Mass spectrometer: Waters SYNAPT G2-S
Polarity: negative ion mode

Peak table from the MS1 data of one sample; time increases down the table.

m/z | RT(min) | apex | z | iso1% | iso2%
350.004 | 7.66 | 3.2e2 | - | - | -
343.212 | 7.67 | 9.6e2 | - | - | -
365.195 | 7.67 | 8.8e2 | - | - | -
342.137 | 7.67 | 6.5e2 | - | - | -
326.143 | 7.67 | 2.9e2 | - | - | -
535.052 | 7.69 | 4.3e2 | - | - | -
791.377 | 7.69 | 3.3e2 | - | - | -
361.181 | 7.69 | 2.8e2 | - | - | -
253.050 | 7.72 | 3.8e2 | - | - | -
955.463 | 7.72 | 3.7e2 | - | - | -
263.002 | 7.72 | 2.6e2 | - | - | -
351.053 | 7.74 | 2.6e3 | 1 | 20 | -
397.219 | 7.75 | 3.2e2 | - | - | -
301.157 | 7.77 | 1.3e3 | - | - | -
275.095 | 7.77 | 8.5e2 | - | - | -
376.996 | 7.77 | 5.7e2 | - | - | -
348.180 | 7.77 | 2.7e2 | - | - | -
351.181 | 7.79 | 3.0e3 | 1 | 20 | -
809.406 | 7.79 | 1.8e3 | 1 | 27 | -
313.237 | 7.79 | 8.3e2 | - | - | -
253.108 | 7.79 | 7.1e2 | - | - | -
795.404 | 7.79 | 3.5e2 | - | - | -
417.192 | 7.79 | 3.5e2 | - | - | -
124.007 | 7.79 | 3.3e2 | - | - | -
293.139 | 7.80 | 3.7e3 | 1 | 20 | -
469.184 | 7.80 | 1.2e3 | - | - | -
407.171 | 7.80 | 3.0e2 | - | - | -
792.386 | 7.80 | 2.7e2 | - | - | -
229.054 | 7.80 | 2.6e2 | - | - | -
541.029 | 7.84 | 7.3e2 | 1 | 31 | -
323.024 | 7.84 | 5.5e2 | - | - | -
379.009 | 7.84 | 4.4e2 | - | - | -
375.182 | 7.84 | 3.0e2 | - | - | -
333.134 | 7.84 | 2.9e2 | - | - | -
466.115 | 7.84 | 2.6e2 | - | - | -
283.061 | 7.86 | 3.6e3 | 1 | 27 | -
268.037 | 7.86 | 1.1e3 | - | - | -
379.014 | 7.86 | 4.5e2 | - | - | -
414.155 | 7.86 | 4.0e2 | - | - | -
385.078 | 7.87 | 1.2e3 | - | - | -
323.022 | 7.87 | 8.5e2 | - | - | -
386.080 | 7.87 | 5.0e2 | - | - | -
430.064 | 7.87 | 3.9e2 | - | - | -
343.117 | 7.87 | 3.8e2 | - | - | -
398.125 | 7.87 | 3.6e2 | - | - | -
134.894 | 7.87 | 3.5e2 | - | - | -
265.144 | 7.90 | 4.8e3 | 1 | 19 | -
403.046 | 7.90 | 4.5e2 | - | - | -
571.040 | 7.90 | 3.4e2 | - | - | -
255.103 | 7.90 | 3.0e2 | - | - | -
121.029 | 7.90 | 2.8e2 | - | - | -
355.122 | 7.92 | 1.2e3 | 1 | 29 | -
279.123 | 7.92 | 4.4e2 | - | - | -
296.096 | 7.92 | 3.7e2 | - | - | -
311.222 | 7.92 | 2.8e2 | - | - | -
351.181 | 7.94 | 1.6e3 | - | - | -
351.018 | 7.94 | 1.1e3 | 1 | 21 | -
303.126 | 7.94 | 9.9e2 | - | - | -
223.097 | 7.94 | 2.6e2 | - | - | -
305.142 | 7.95 | 8.2e2 | - | - | -
377.163 | 7.95 | 5.8e2 | 1 | 36 | -
271.062 | 7.95 | 3.4e2 | - | - | -
361.078 | 7.97 | 4.8e3 | 1 | 14 | 12
335.186 | 7.97 | 1.2e3 | - | - | -
379.211 | 7.97 | 3.4e2 | - | - | -
535.053 | 7.97 | 3.0e2 | - | - | -
547.013 | 7.97 | 3.0e2 | - | - | -
379.176 | 7.99 | 3.3e2 | - | - | -
328.157 | 8.00 | 1.6e3 | 1 | 24 | -
259.063 | 8.00 | 6.9e2 | - | - | -
953.438 | 8.00 | 5.1e2 | - | - | -
377.196 | 8.00 | 5.1e2 | - | - | -
337.035 | 8.00 | 4.0e2 | - | - | -
291.036 | 8.00 | 2.9e2 | - | - | -
200.985 | 8.02 | 3.8e2 | - | - | -
777.375 | 8.02 | 3.6e2 | - | - | -
275.060 | 8.04 | 8.4e2 | 1 | 17 | -
313.238 | 8.04 | 8.3e2 | - | - | -
350.034 | 8.04 | 3.6e2 | - | - | -
367.210 | 8.04 | 3.0e2 | - | - | -
445.223 | 8.06 | 1.2e3 | - | - | -
275.058 | 8.06 | 7.8e2 | 1 | 18 | -
315.253 | 8.06 | 7.1e2 | - | - | -
337.039 | 8.06 | 4.9e2 | - | - | -
365.193 | 8.06 | 3.2e2 | - | - | -
415.175 | 8.08 | 3.6e2 | - | - | -
386.167 | 8.08 | 2.7e2 | - | - | -
237.113 | 8.10 | 1.2e3 | 1 | 23 | -
547.239 | 8.10 | 4.2e2 | - | - | -
809.397 | 8.10 | 4.0e2 | 1 | 68 | -
343.250 | 8.10 | 3.4e2 | - | - | -
492.230 | 8.10 | 2.9e2 | - | - | -
185.118 | 8.12 | 4.2e2 | - | - | -
209.085 | 8.14 | 1.3e3 | - | - | -
315.255 | 8.15 | 1.0e3 | - | - | -
377.162 | 8.15 | 6.0e2 | - | - | -
265.107 | 8.15 | 2.7e2 | - | - | -
702.281 | 8.17 | 1.5e3 | - | - | -
547.016 | 8.17 | 4.6e2 | - | - | -
351.181 | 8.20 | 1.4e3 | 1 | 31 | -
333.171 | 8.20 | 1.3e3 | 1 | 14 | -
365.198 | 8.20 | 5.6e2 | - | - | -
345.134 | 8.20 | 4.5e2 | - | - | -
388.093 | 8.20 | 3.0e2 | - | - | -
564.331 | 8.22 | 2.5e3 | - | - | -
361.079 | 8.22 | 6.4e2 | - | - | -
703.285 | 8.22 | 5.6e2 | 1 | 40 | -
271.227 | 8.22 | 4.3e2 | - | - | -
387.094 | 8.24 | 2.8e3 | 1 | 24 | 13
393.191 | 8.24 | 4.1e2 | - | - | -
304.159 | 8.27 | 3.7e2 | - | - | -
181.087 | 8.27 | 3.2e2 | - | - | -
334.176 | 8.27 | 3.1e2 | - | - | -
225.075 | 8.27 | 2.9e2 | - | - | -
487.237 | 8.27 | 2.7e2 | - | - | -
307.155 | 8.28 | 1.3e3 | 1 | 13 | -
390.141 | 8.28 | 5.3e2 | - | - | -
547.019 | 8.28 | 3.4e2 | - | - | -
953.440 | 8.28 | 3.3e2 | - | - | -
225.077 | 8.28 | 2.8e2 | - | - | -
711.298 | 8.30 | 9.6e2 | - | - | -
391.176 | 8.30 | 7.2e2 | 1 | 24 | -
413.144 | 8.30 | 6.4e2 | 1 | 35 | -
442.122 | 8.30 | 4.0e2 | - | - | -
134.894 | 8.30 | 3.6e2 | - | - | -
486.224 | 8.30 | 3.5e2 | - | - | -
480.130 | 8.30 | 3.1e2 | - | - | -
414.138 | 8.30 | 3.0e2 | - | - | -
341.153 | 8.30 | 2.9e2 | - | - | -
447.081 | 8.30 | 2.8e2 | - | - | -
422.325 | 8.30 | 2.5e2 | - | - | -
689.315 | 8.32 | 1.6e3 | - | - | -
464.104 | 8.32 | 5.5e2 | - | - | -
269.211 | 8.32 | 4.5e2 | - | - | -
450.167 | 8.32 | 3.4e2 | - | - | -
529.065 | 8.32 | 3.0e2 | - | - | -
514.076 | 8.32 | 2.9e2 | - | - | -
444.079 | 8.34 | 2.2e3 | 1 | 34 | 35
711.295 | 8.34 | 1.2e3 | 1 | 36 | -
691.311 | 8.34 | 3.0e2 | - | - | -
400.073 | 8.34 | 2.6e2 | - | - | -
412.141 | 8.35 | 3.3e3 | - | - | -
249.113 | 8.35 | 1.4e3 | 1 | 17 | -
727.271 | 8.35 | 3.5e2 | - | - | -
498.291 | 8.35 | 3.4e2 | - | - | -
485.222 | 8.37 | 1.1e3 | - | - | -
690.319 | 8.37 | 5.5e2 | 1 | 30 | -
484.073 | 8.37 | 5.2e2 | 1 | 36 | -
278.916 | 8.39 | 2.8e2 | - | - | -
194.905 | 8.39 | 2.6e2 | - | - | -
526.042 | 8.40 | 2.7e2 | - | - | -
550.352 | 8.47 | 9.7e2 | - | - | -
367.212 | 8.47 | 4.2e2 | - | - | -
363.181 | 8.52 | 1.4e3 | 1 | 20 | -
117.928 | 8.52 | 4.4e2 | - | - | -
293.212 | 8.52 | 3.9e2 | - | - | -
595.289 | 8.54 | 1.5e3 | - | - | -
263.128 | 8.54 | 8.7e2 | - | - | -
374.170 | 8.54 | 2.9e2 | - | - | -
194.905 | 8.54 | 2.6e2 | - | - | -
342.137 | 8.55 | 1.8e3 | 1 | 21 | -
313.237 | 8.55 | 8.8e2 | - | - | -
371.243 | 8.57 | 9.6e2 | - | - | -
297.243 | 8.57 | 6.1e2 | - | - | -
279.123 | 8.57 | 3.6e2 | - | - | -
373.164 | 8.59 | 1.1e3 | - | - | -
794.405 | 8.59 | 6.5e2 | - | - | -
401.211 | 8.59 | 6.1e2 | - | - | -
264.131 | 8.59 | 3.6e2 | - | - | -
112.985 | 8.59 | 3.4e2 | - | - | -
596.291 | 8.60 | 5.8e2 | - | - | -
252.132 | 8.63 | 3.5e2 | - | - | -
529.071 | 8.63 | 2.8e2 | - | - | -
793.402 | 8.65 | 1.3e3 | - | - | -
251.128 | 8.68 | 1.4e3 | - | - | -
447.135 | 8.70 | 5.5e2 | - | - | -
331.065 | 8.70 | 4.5e2 | - | - | -
566.346 | 8.72 | 4.4e3 | 1 | 31 | -
478.294 | 8.72 | 1.5e3 | 1 | 33 | -
506.325 | 8.72 | 1.3e3 | - | - | -
792.385 | 8.72 | 3.6e2 | - | - | -
571.288 | 8.72 | 3.5e2 | - | - | -
293.178 | 8.72 | 2.9e2 | - | - | -
596.294 | 8.74 | 3.6e2 | - | - | -
513.074 | 8.75 | 2.9e2 | - | - | -
331.069 | 8.77 | 3.1e2 | - | - | -
357.084 | 8.77 | 3.0e2 | - | - | -
178.984 | 8.79 | 3.8e2 | - | - | -
777.368 | 8.79 | 2.5e2 | - | - | -
269.211 | 8.82 | 2.8e2 | - | - | -
299.259 | 8.83 | 4.9e3 | 1 | 23 | -
580.360 | 8.85 | 2.1e3 | - | - | -
299.095 | 8.85 | 9.1e2 | - | - | -
264.160 | 8.85 | 2.6e2 | - | - | -
462.299 | 8.87 | 3.6e3 | 1 | 16 | -
791.386 | 8.87 | 7.9e2 | 1 | 42 | -
486.225 | 8.87 | 6.3e2 | - | - | -
550.354 | 8.87 | 3.2e2 | - | - | -
552.368 | 8.88 | 2.4e3 | - | - | -
507.206 | 8.88 | 3.1e2 | - | - | -
492.345 | 8.90 | 9.8e2 | 1 | 25 | -
554.347 | 8.90 | 7.2e2 | - | - | -
299.259 | 8.92 | 4.6e3 | - | - | -
269.213 | 8.95 | 3.7e2 | - | - | -
258.993 | 8.97 | 4.5e2 | - | - | -
118.924 | 8.97 | 2.6e2 | - | - | -
485.222 | 9.00 | 1.7e3 | - | - | -
571.289 | 9.00 | 8.6e2 | 1 | 25 | -
610.374 | 9.02 | 1.5e3 | - | - | -
433.236 | 9.02 | 1.3e3 | - | - | -
345.170 | 9.02 | 4.3e2 | - | - | -
189.041 | 9.07 | 3.2e2 | - | - | -
297.243 | 9.10 | 7.1e2 | - | - | -
347.186 | 9.15 | 1.1e3 | 1 | 28 | -
595.294 | 9.15 | 3.4e2 | - | - | -
189.038 | 9.18 | 4.5e2 | - | - | -
529.066 | 9.18 | 3.2e2 | - | - | -
480.311 | 9.20 | 1.2e3 | 1 | 17 | -
794.407 | 9.23 | 3.8e2 | 1 | 31 | -
429.286 | 9.23 | 3.5e2 | - | - | -
359.186 | 9.23 | 2.6e2 | - | - | -
791.390 | 9.25 | 4.0e2 | - | - | -
339.126 | 9.28 | 1.1e3 | - | - | -
178.051 | 9.30 | 2.6e2 | - | - | -
333.006 | 9.32 | 3.1e2 | - | - | -
117.928 | 9.36 | 4.2e2 | - | - | -
434.238 | 9.38 | 2.8e2 | - | - | -
271.227 | 9.40 | 2.3e3 | - | - | -
361.202 | 9.40 | 9.5e2 | 1 | 18 | -
293.178 | 9.40 | 3.0e2 | - | - | -
299.258 | 9.42 | 7.5e2 | 1 | 23 | -
194.905 | 9.42 | 3.4e2 | - | - | -
485.221 | 9.42 | 2.6e2 | - | - | -
330.174 | 9.43 | 1.1e3 | - | - | -
333.008 | 9.43 | 3.4e2 | - | - | -
427.179 | 9.43 | 3.1e2 | - | - | -
171.957 | 9.45 | 2.6e2 | - | - | -
354.145 | 9.47 | 2.3e3 | 1 | 28 | -
253.217 | 9.47 | 5.2e2 | - | - | -
345.082 | 9.47 | 2.9e2 | - | - | -
351.147 | 9.49 | 3.4e2 | - | - | -
228.980 | 9.49 | 3.2e2 | - | - | -
331.178 | 9.52 | 3.0e2 | - | - | -
439.184 | 9.55 | 3.9e2 | - | - | -
377.164 | 9.58 | 1.1e3 | - | - | -
351.217 | 9.58 | 7.0e2 | - | - | -
401.157 | 9.58 | 3.0e2 | - | - | -
431.194 | 9.60 | 4.1e2 | - | - | -
377.272 | 9.60 | 3.8e2 | - | - | -
533.234 | 9.60 | 3.6e2 | - | - | -
526.036 | 9.60 | 3.3e2 | - | - | -
183.954 | 9.60 | 2.7e2 | - | - | -
341.143 | 9.67 | 4.8e3 | 1 | 27 | -
547.015 | 9.69 | 5.2e2 | 1 | 28 | -
197.950 | 9.69 | 4.5e2 | - | - | -
457.317 | 9.69 | 4.2e2 | - | - | -
112.985 | 9.69 | 3.6e2 | - | - | -
409.237 | 9.69 | 3.5e2 | - | - | -
563.012 | 9.69 | 3.1e2 | - | - | -
367.158 | 9.73 | 1.5e3 | 1 | 30 | -
498.930 | 9.73 | 4.1e2 | - | - | -
513.070 | 9.73 | 2.8e2 | - | - | -
299.261 | 9.75 | 2.6e2 | - | - | -
265.108 | 9.77 | 1.1e3 | 1 | 24 | -
529.065 | 9.77 | 5.8e2 | - | - | -
118.924 | 9.77 | 3.5e2 | - | - | -
180.955 | 9.80 | 2.8e2 | - | - | -
369.145 | 9.82 | 1.0e3 | 1 | 33 | -
385.118 | 9.82 | 4.7e2 | - | - | -
114.934 | 9.83 | 3.9e2 | - | - | -
131.036 | 9.83 | 3.0e2 | - | - | -
383.189 | 9.89 | 8.6e2 | - | - | -
507.273 | 9.89 | 4.7e2 | - | - | -
547.021 | 9.89 | 3.1e2 | - | - | -
256.846 | 9.89 | 3.0e2 | - | - | -
401.082 | 9.91 | 3.7e2 | - | - | -
860.585 | 9.91 | 2.6e2 | - | - | -
431.191 | 9.93 | 3.3e2 | 1 | 47 | -
401.085 | 9.93 | 3.1e2 | - | - | -
255.232 | 9.95 | 2.8e3 | - | - | -
353.164 | 9.95 | 2.0e3 | - | - | -
383.153 | 9.95 | 4.4e2 | - | - | -
299.260 | 9.95 | 4.3e2 | - | - | -
339.200 | 9.95 | 3.3e2 | - | - | -
437.221 | 9.95 | 3.3e2 | - | - | -
473.183 | 9.95 | 3.2e2 | - | - | -
333.174 | 9.97 | 4.5e2 | - | - | -
116.928 | 9.98 | 3.3e3 | - | - | -
451.201 | 9.98 | 1.9e3 | 1 | 30 | -
499.365 | 9.98 | 3.6e2 | - | - | -
281.248 | 10.00 | 3.9e3 | - | - | -
379.180 | 10.00 | 8.9e2 | - | - | -
562.988 | 10.00 | 2.7e2 | - | - | -
117.928 | 10.02 | 5.0e2 | - | - | -
199.851 | 10.02 | 3.4e2 | - | - | -
541.029 | 10.03 | 5.3e2 | - | - | -
526.038 | 10.05 | 3.8e2 | - | - | -
407.173 | 10.05 | 3.1e2 | - | - | -
216.853 | 10.07 | 9.9e2 | - | - | -
383.188 | 10.07 | 7.6e2 | 1 | 36 | -
483.273 | 10.07 | 2.6e2 | - | - | -
136.891 | 10.10 | 5.7e2 | - | - | -
285.116 | 10.10 | 5.5e2 | - | - | -
279.124 | 10.11 | 5.6e2 | - | - | -
369.173 | 10.15 | 2.3e3 | 1 | 26 | -
588.161 | 10.15 | 4.1e2 | - | - | -
135.970 | 10.15 | 3.9e2 | - | - | -
134.894 | 10.17 | 1.6e3 | - | - | -
407.189 | 10.17 | 5.9e2 | - | - | -
347.187 | 10.17 | 4.3e2 | - | - | -
217.853 | 10.17 | 2.8e2 | - | - | -
141.923 | 10.17 | 2.7e2 | - | - | -
232.976 | 10.17 | 2.6e2 | - | - | -
140.939 | 10.18 | 1.9e3 | - | - | -
109.934 | 10.18 | 3.9e2 | - | - | -
238.835 | 10.18 | 3.1e2 | - | - | -
136.892 | 10.20 | 8.7e2 | - | - | -
625.118 | 10.20 | 2.7e2 | - | - | -
182.950 | 10.22 | 4.1e3 | 1 | 19 | -
509.219 | 10.22 | 3.8e3 | - | - | -
263.059 | 10.22 | 8.6e2 | - | - | -
490.241 | 10.22 | 4.0e2 | - | - | -
609.145 | 10.23 | 6.0e2 | - | - | -
191.950 | 10.23 | 3.8e2 | - | - | -
527.192 | 10.25 | 4.7e2 | - | - | -
369.174 | 10.28 | 2.5e3 | 1 | 18 | -
587.163 | 10.28 | 1.9e3 | 1 | 43 | -
197.950 | 10.28 | 4.3e2 | - | - | -
184.948 | 10.28 | 3.2e2 | - | - | -
525.193 | 10.31 | 2.3e3 | 1 | 33 | -
593.178 | 10.31 | 5.5e2 | 1 | 29 | -
135.895 | 10.31 | 2.7e2 | - | - | -
489.240 | 10.33 | 1.8e3 | - | - | -
200.858 | 10.33 | 9.5e2 | - | - | -
144.923 | 10.33 | 6.2e2 | - | - | -
437.222 | 10.33 | 4.7e2 | - | - | -
669.459 | 10.33 | 4.4e2 | - | - | -
589.160 | 10.33 | 2.9e2 | - | - | -
862.593 | 10.33 | 2.8e2 | - | - | -
510.222 | 10.35 | 1.0e3 | 1 | 31 | 14
205.966 | 10.35 | 1.0e3 | - | - | -
529.067 | 10.35 | 4.0e2 | - | - | -
577.206 | 10.37 | 5.0e2 | - | - | -
610.147 | 10.37 | 2.8e2 | - | - | -
453.394 | 10.38 | 2.6e2 | - | - | -
153.019 | 10.40 | 4.7e2 | - | - | -
593.184 | 10.40 | 4.0e2 | - | - | -
206.967 | 10.40 | 2.7e2 | - | - | -
283.111 | 10.42 | 4.3e2 | - | - | -
381.177 | 10.42 | 3.9e2 | - | - | -
838.592 | 10.42 | 3.8e2 | - | - | -
435.205 | 10.42 | 3.6e2 | - | - | -
141.939 | 10.42 | 3.3e2 | - | - | -
577.212 | 10.42 | 3.0e2 | - | - | -
100.933 | 10.43 | 9.9e2 | - | - | -
511.220 | 10.43 | 5.0e2 | - | - | -
180.957 | 10.43 | 2.9e2 | - | - | -
557.008 | 10.46 | 4.3e2 | - | - | -
562.995 | 10.46 | 2.9e2 | - | - | -
218.986 | 10.48 | 3.6e2 | - | - | -
251.131 | 10.48 | 2.9e2 | - | - | -
317.176 | 10.50 | 2.8e3 | 1 | 18 | -
318.179 | 10.50 | 6.9e2 | - | - | -
511.230 | 10.50 | 2.6e2 | - | - | -
862.601 | 10.51 | 3.1e2 | - | - | -
130.041 | 10.57 | 3.5e2 | - | - | -
283.264 | 10.62 | 7.2e2 | - | - | -
836.581 | 10.65 | 1.2e3 | 1 | 64 | -
381.195 | 10.65 | 1.1e3 | - | - | -
409.312 | 10.65 | 9.4e2 | - | - | -
437.221 | 10.65 | 4.0e2 | - | - | -
409.203 | 10.65 | 2.8e2 | - | - | -
248.962 | 10.70 | 2.8e2 | - | - | -
467.283 | 10.77 | 4.9e2 | - | - | -
311.170 | 10.77 | 2.8e2 | - | - | -
124.945 | 10.78 | 2.6e2 | - | - | -
331.192 | 10.80 | 1.0e3 | - | - | -
384.194 | 10.80 | 3.8e2 | - | - | -
125.928 | 10.80 | 3.7e2 | - | - | -
333.135 | 10.83 | 1.6e3 | 1 | 14 | -
371.161 | 10.83 | 5.8e2 | - | - | -
525.193 | 10.83 | 4.2e2 | - | - | -
365.071 | 10.83 | 3.9e2 | - | - | -
168.002 | 10.83 | 3.5e2 | - | - | -
350.124 | 10.83 | 3.1e2 | - | - | -
309.102 | 10.85 | 6.2e2 | - | - | -
405.065 | 10.85 | 3.6e2 | - | - | -
571.293 | 10.85 | 3.5e2 | - | - | -
349.110 | 10.85 | 3.1e2 | - | - | -
433.061 | 10.85 | 3.0e2 | - | - | -
332.195 | 10.86 | 2.8e2 | - | - | -
489.234 | 10.88 | 3.7e2 | - | - | -
438.953 | 10.88 | 3.1e2 | - | - | -
557.015 | 10.90 | 2.7e2 | - | - | -
595.290 | 10.93 | 4.1e2 | - | - | -
527.272 | 10.93 | 2.9e2 | - | - | -
204.981 | 11.01 | 3.8e2 | - | - | -
307.157 | 11.03 | 2.7e2 | - | - | -
327.126 | 11.05 | 3.2e2 | - | - | -
136.891 | 11.06 | 2.6e2 | - | - | -
